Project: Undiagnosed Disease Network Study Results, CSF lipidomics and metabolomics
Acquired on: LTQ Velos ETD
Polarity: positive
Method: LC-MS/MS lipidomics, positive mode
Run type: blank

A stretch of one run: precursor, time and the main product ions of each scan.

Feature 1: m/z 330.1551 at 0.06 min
>20%: m/z 186.032, 207.172, 244.935, 270.110, 271.067, 272.103, 294.039, 312.109, 313.142
5-20%: m/z 78.961, 145.154, 165.002, 172.135, 178.138, 201.088, 211.151, 212.157, 253.304, 255.261, 256.260, 258.251, 273.183, 289.131, 292.829, 295.058, 302.305, 311.107
<5%: m/z 75.065, 104.956, 180.086

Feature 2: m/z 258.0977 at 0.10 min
>20%: m/z 190.097, 198.032, 199.075, 216.788, 222.953, 240.168, 241.219
5-20%: m/z 108.049, 111.890, 134.175, 165.148, 168.174, 170.220, 173.140, 181.951, 183.102, 186.098, 195.091, 200.038, 226.111, 230.111, 238.954
<5%: m/z 103.064, 113.116

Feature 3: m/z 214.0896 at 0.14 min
>20%: m/z 156.969, 158.190, 179.147, 196.152, 197.104
5-20%: m/z 58.997, 114.094, 131.113, 132.047, 140.909, 154.109, 177.173, 186.899
<5%: m/z 171.966, 173.169, 182.099

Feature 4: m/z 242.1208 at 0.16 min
>20%: m/z 81.029, 157.053, 182.228, 200.103, 224.180, 225.254
5-20%: m/z 121.105, 124.024, 137.117, 141.155, 149.120, 172.136, 174.104, 198.066, 206.105, 207.170, 208.265, 214.860
<5%: m/z 82.891, 139.135, 219.132

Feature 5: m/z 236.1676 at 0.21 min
>20%: m/z 104.085
5-20%: m/z 159.096, 171.156, 218.151

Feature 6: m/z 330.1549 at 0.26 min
>20%: m/z 145.038, 186.099, 207.205, 270.954, 272.288, 294.029
5-20%: m/z 161.092, 211.159, 213.245, 216.005, 227.264, 232.116, 238.284, 244.952, 248.184, 253.142, 258.190, 262.134, 269.091, 270.043, 288.850, 300.794, 311.843, 313.352
<5%: m/z 111.113, 175.017, 189.053, 256.285, 284.253, 286.136, 290.018

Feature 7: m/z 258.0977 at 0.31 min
>20%: m/z 109.053, 198.125, 217.121, 240.059, 241.149
5-20%: m/z 83.028, 119.090, 129.044, 155.182, 172.005, 173.178, 181.177, 183.209, 191.019, 197.063, 199.026, 200.208, 211.151, 213.772, 219.257, 226.036
<5%: m/z 159.957

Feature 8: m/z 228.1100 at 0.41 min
>20%: m/z 168.104, 170.048, 175.202, 193.216, 210.165, 211.147
5-20%: m/z 118.989, 126.163, 137.151, 169.203, 182.121, 184.029, 187.138, 202.194
<5%: m/z 164.956, 172.221

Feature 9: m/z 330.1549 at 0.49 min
>20%: m/z 145.129, 186.101, 207.141, 244.943, 269.754, 270.822, 272.148, 312.103, 313.119
5-20%: m/z 97.126, 187.108, 200.251, 210.115, 211.153, 252.151, 254.131, 257.995, 259.098, 268.055, 272.995, 295.346
<5%: m/z 129.002, 167.191, 176.088, 213.129, 286.036

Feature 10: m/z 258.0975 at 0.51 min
>20%: m/z 186.194, 199.051, 200.014, 217.032, 241.183
5-20%: m/z 69.003, 96.986, 109.138, 134.001, 136.165, 151.119, 164.183, 168.046, 172.976, 178.004, 183.205, 187.076, 204.191, 213.243, 223.135, 235.030, 250.897
<5%: m/z 58.038, 167.104, 197.211, 198.102

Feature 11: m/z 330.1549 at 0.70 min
>20%: m/z 330.157
5-20%: m/z 186.124, 312.228, 313.238
<5%: m/z 108.101, 128.928, 145.119, 172.106, 184.176, 207.220, 211.048, 237.269, 238.213, 241.271, 244.251, 245.161, 249.237, 253.225, 254.175, 255.180, 258.165, 266.240, 267.193, 270.095, 270.867, 272.146, 272.821, 288.888, 294.090, 298.172, 301.271, 307.763

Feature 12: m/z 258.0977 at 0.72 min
>20%: m/z 168.111, 198.064, 214.128, 228.265, 240.122, 241.109
5-20%: m/z 95.126, 138.090, 185.228, 186.138, 190.008, 197.094, 199.017, 199.946, 201.214, 213.028, 220.013, 223.167, 226.039, 234.888

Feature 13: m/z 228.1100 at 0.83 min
>20%: m/z 169.107, 175.191, 193.218, 210.161
5-20%: m/z 95.119, 138.040, 147.125, 167.926, 187.040, 200.246, 208.188, 209.228
<5%: m/z 144.856, 165.173, 172.950, 182.114

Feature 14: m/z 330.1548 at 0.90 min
>20%: m/z 145.102, 186.052, 270.179, 312.369
5-20%: m/z 73.086, 123.059, 165.016, 207.117, 238.155, 245.078, 247.969, 258.159, 268.281, 271.031, 272.937, 313.187
<5%: m/z 121.055, 128.960, 255.275, 281.043, 287.064, 288.841

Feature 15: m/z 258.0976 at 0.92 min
>20%: m/z 197.075, 198.958, 199.903, 215.185, 216.799, 218.071, 220.069, 235.012, 240.211, 241.230
5-20%: m/z 83.052, 98.059, 106.033, 109.151, 128.054, 143.000, 153.001, 172.975, 178.176, 184.116, 198.005, 201.099, 213.989, 222.243, 223.161, 227.276, 237.244
<5%: m/z 160.911, 172.021, 202.159, 212.108

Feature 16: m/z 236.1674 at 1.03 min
>20%: m/z 104.072
5-20%: m/z 171.141, 218.169

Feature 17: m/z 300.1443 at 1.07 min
>20%: m/z 214.758, 241.135, 242.125, 242.932, 282.060, 283.151
5-20%: m/z 81.101, 106.086, 149.115, 181.013, 189.097, 197.079, 201.196, 202.127, 207.253, 212.252, 227.162, 237.050, 240.217, 257.072, 258.116, 259.107, 272.121, 277.694
<5%: m/z 108.122, 157.085, 199.028, 245.183

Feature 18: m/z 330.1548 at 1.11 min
>20%: m/z 145.141, 186.065, 245.049, 256.144, 258.066, 270.089, 312.258, 313.175
5-20%: m/z 73.069, 109.068, 169.130, 169.993, 187.117, 199.169, 207.113, 210.166, 211.072, 234.129, 238.242, 252.026, 252.975, 259.009, 270.936, 273.110, 287.962, 288.754, 292.693, 293.891, 295.173
<5%: m/z 206.261, 209.087, 310.798

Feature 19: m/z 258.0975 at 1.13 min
>20%: m/z 198.927, 223.264, 240.292, 241.123
5-20%: m/z 56.939, 60.035, 109.119, 144.074, 157.091, 168.143, 171.163, 173.059, 183.210, 186.190, 212.205, 216.914, 217.766, 226.204, 235.155

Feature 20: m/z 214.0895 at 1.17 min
>20%: m/z 131.117, 168.072, 173.118, 196.203, 197.172
5-20%: m/z 80.984, 88.123, 97.937, 151.179, 157.184, 157.867, 172.196, 177.020, 179.048, 185.061

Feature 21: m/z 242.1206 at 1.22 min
>20%: m/z 157.025, 182.035, 197.863, 200.979, 224.186, 225.230
5-20%: m/z 156.170, 170.091, 186.834, 196.208, 200.248, 201.876, 205.234, 206.192, 214.101

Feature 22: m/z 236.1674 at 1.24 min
>20%: m/z 104.062
5-20%: m/z 159.135, 171.161, 218.102

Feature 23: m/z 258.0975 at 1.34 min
>20%: m/z 240.054, 241.165
5-20%: m/z 172.982, 175.022, 177.959, 186.175, 200.211, 214.090, 216.097, 217.035, 218.027
<5%: m/z 176.076

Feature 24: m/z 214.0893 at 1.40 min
>20%: m/z 155.126, 158.089, 184.147, 196.166, 197.034
5-20%: m/z 88.100, 128.085, 157.117, 161.180, 169.170, 169.862, 172.982
<5%: m/z 175.060

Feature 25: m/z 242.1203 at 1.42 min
>20%: m/z 123.152, 182.155, 183.155, 198.034, 200.155, 207.198, 214.092, 224.100, 225.099
5-20%: m/z 96.120, 129.089, 156.939, 166.995, 168.016, 178.114, 184.951, 196.197, 200.930, 206.022

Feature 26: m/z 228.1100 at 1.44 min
>20%: m/z 164.977, 170.028, 175.179, 186.857, 193.090, 210.243, 211.218
5-20%: m/z 105.071, 116.073, 121.923, 154.133, 169.140, 184.921, 200.101

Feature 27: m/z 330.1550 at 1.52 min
>20%: m/z 145.144, 186.116, 245.003, 270.159, 270.904, 286.006, 294.075, 312.080, 313.105
5-20%: m/z 73.036, 164.947, 201.208, 207.132, 210.983, 213.218, 227.088, 243.236, 253.101, 256.295, 258.297, 259.212, 267.290, 271.983, 277.196, 288.012, 289.067, 293.126, 295.102, 303.013, 306.183, 307.687, 311.214
<5%: m/z 127.012, 248.176, 266.197, 287.013

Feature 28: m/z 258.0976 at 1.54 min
>20%: m/z 197.980, 216.954, 220.051, 240.106, 241.247
5-20%: m/z 90.080, 106.128, 126.834, 128.015, 172.891, 189.836, 197.180, 213.135, 216.008, 221.970, 230.919, 236.081
<5%: m/z 230.104

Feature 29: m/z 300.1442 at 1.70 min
>20%: m/z 215.101, 240.304, 242.103, 258.288, 282.206, 283.204
5-20%: m/z 81.085, 106.012, 143.108, 153.127, 168.157, 185.853, 195.204, 211.190, 241.083, 244.242, 246.998, 256.999, 259.055, 265.202, 272.309

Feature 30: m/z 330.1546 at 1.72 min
>20%: m/z 145.190, 186.076, 244.909, 258.168, 272.186, 312.328, 313.215
5-20%: m/z 165.133, 175.186, 186.997, 200.071, 207.205, 211.052, 217.074, 239.951, 252.199, 253.153, 255.186, 256.189, 259.103, 268.190, 270.270, 271.084, 272.918, 288.055, 288.885, 293.174
<5%: m/z 151.189, 214.270, 287.059, 292.074, 293.881
